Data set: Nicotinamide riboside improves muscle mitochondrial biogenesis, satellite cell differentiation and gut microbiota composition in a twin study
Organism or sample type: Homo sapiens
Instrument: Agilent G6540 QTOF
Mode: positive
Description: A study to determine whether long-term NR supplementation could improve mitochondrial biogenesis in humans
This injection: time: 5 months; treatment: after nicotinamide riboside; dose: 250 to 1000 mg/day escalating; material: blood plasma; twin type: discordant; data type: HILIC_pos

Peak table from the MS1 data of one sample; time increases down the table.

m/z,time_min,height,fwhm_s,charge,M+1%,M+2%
926.355,3.42,6.7e2,4,-,-,-
920.361,3.42,6.6e2,4,-,-,-
782.283,3.42,6.4e2,4,-,-,-
706.355,3.42,6.3e2,2,-,-,-
858.210,3.42,3.9e2,3,-,-,-
484.556,3.43,1.9e3,3,-,-,-
376.297,3.43,1.6e3,4,-,-,-
424.363,3.43,1.6e3,6,1,27,-
486.551,3.43,1.5e3,7,-,-,-
1004.080,3.43,1.4e3,4,-,-,-
116.891,3.43,1.3e3,5,-,-,-
558.487,3.43,1.2e3,6,-,-,-
55.990,3.43,1.2e3,2,-,-,-
710.347,3.43,1.1e3,4,-,-,-
1012.070,3.43,1.1e3,4,-,-,-
350.323,3.43,9.9e2,7,-,-,-
784.276,3.43,9.1e2,4,-,-,-
488.551,3.43,8.8e2,4,-,-,-
987.143,3.43,8.2e2,4,-,-,-
408.628,3.43,8.2e2,5,-,-,-
632.419,3.43,8.0e2,4,-,-,-
496.417,3.43,8.0e2,7,-,-,-
340.686,3.43,7.9e2,12,-,-,-
638.412,3.43,6.2e2,5,-,-,-
968.212,3.43,6.2e2,4,-,-,-
878.498,3.43,6.1e2,5,-,-,-
962.220,3.43,6.1e2,4,-,-,-
786.278,3.43,5.8e2,4,-,-,-
860.208,3.43,5.7e2,4,-,-,-
195.147,3.43,5.5e2,4,-,-,-
1002.080,3.43,5.3e2,4,-,-,-
266.754,3.43,4.7e2,6,-,-,-
311.313,3.43,4.4e2,6,-,-,-
91.966,3.43,4.3e2,4,-,-,-
822.246,3.43,4.0e2,2,-,-,-
788.275,3.43,3.7e2,2,-,-,-
188.826,3.44,2.2e3,5,-,-,-
338.688,3.44,2.2e3,13,-,-,-
410.623,3.44,1.5e3,11,-,-,-
486.553,3.44,1.4e3,12,-,-,-
560.486,3.44,1.4e3,5,-,-,-
496.342,3.44,1.2e3,3,-,-,-
634.417,3.44,1.1e3,5,-,-,-
636.417,3.44,1.0e3,5,-,-,-
562.482,3.44,9.7e2,10,-,-,-
708.350,3.44,8.6e2,4,-,-,-
166.087,3.44,8.6e2,4,-,-,-
564.479,3.44,6.9e2,6,-,-,-
482.559,3.44,6.9e2,6,-,-,-
712.343,3.44,5.9e2,6,-,-,-
497.424,3.44,5.5e2,6,-,-,-
928.354,3.44,3.9e2,6,-,-,-
264.756,3.45,1.8e3,13,-,-,-
414.617,3.45,7.7e2,6,-,-,-
490.548,3.45,4.6e2,4,-,-,-
615.488,3.45,4.3e2,6,-,-,-
522.357,3.45,3.9e2,3,-,-,-
412.621,3.46,1.1e3,13,-,-,-
391.281,3.46,5.1e2,5,-,-,-
191.055,3.47,6.5e2,5,-,-,-
71.037,3.49,9.0e2,5,-,-,-
276.196,3.54,1.2e3,13,-,-,-
206.046,3.54,5.4e2,4,-,-,-
219.070,3.54,5.0e2,5,-,-,-
277.198,3.54,4.2e2,3,-,-,-
222.112,3.54,4.0e2,6,-,-,-
260.070,3.54,4.0e2,8,-,-,-
498.397,3.54,3.8e2,4,-,-,-
116.891,3.55,1.6e3,7,-,-,-
336.325,3.55,1.6e3,8,-,-,-
225.036,3.55,1.1e3,6,-,-,-
312.157,3.55,9.6e2,12,-,-,-
464.193,3.55,9.1e2,7,-,-,-
227.175,3.55,8.9e2,5,-,-,-
271.973,3.55,7.5e2,4,-,-,-
994.096,3.55,7.5e2,7,-,-,-
246.784,3.55,7.3e2,20,-,-,-
990.105,3.55,7.3e2,8,-,-,-
242.223,3.55,6.8e2,3,-,-,-
644.495,3.55,6.7e2,11,-,-,-
710.347,3.55,6.6e2,4,-,-,-
594.160,3.55,6.6e2,7,-,-,-
1012.066,3.55,5.0e2,5,-,-,-
297.244,3.55,4.7e2,11,-,-,-
380.337,3.56,2.1e3,56,-,-,-
496.341,3.56,1.6e3,11,1,36,-
366.373,3.56,9.4e2,7,1,31,-
1008.074,3.56,7.7e2,8,-,-,-
758.571,3.56,6.7e2,9,-,-,-
190.823,3.56,6.6e2,15,-,-,-
544.512,3.56,6.1e2,9,-,-,-
320.962,3.56,5.9e2,6,-,-,-
322.962,3.56,5.8e2,3,-,-,-
273.737,3.56,4.8e2,7,-,-,-
522.355,3.56,4.6e2,7,-,-,-
466.583,3.56,4.3e2,12,-,-,-
1002.085,3.56,3.7e2,6,-,-,-
340.352,3.57,1.7e3,5,-,-,-
337.143,3.57,1.7e3,11,-,-,-
283.008,3.57,1.5e3,4,-,-,-
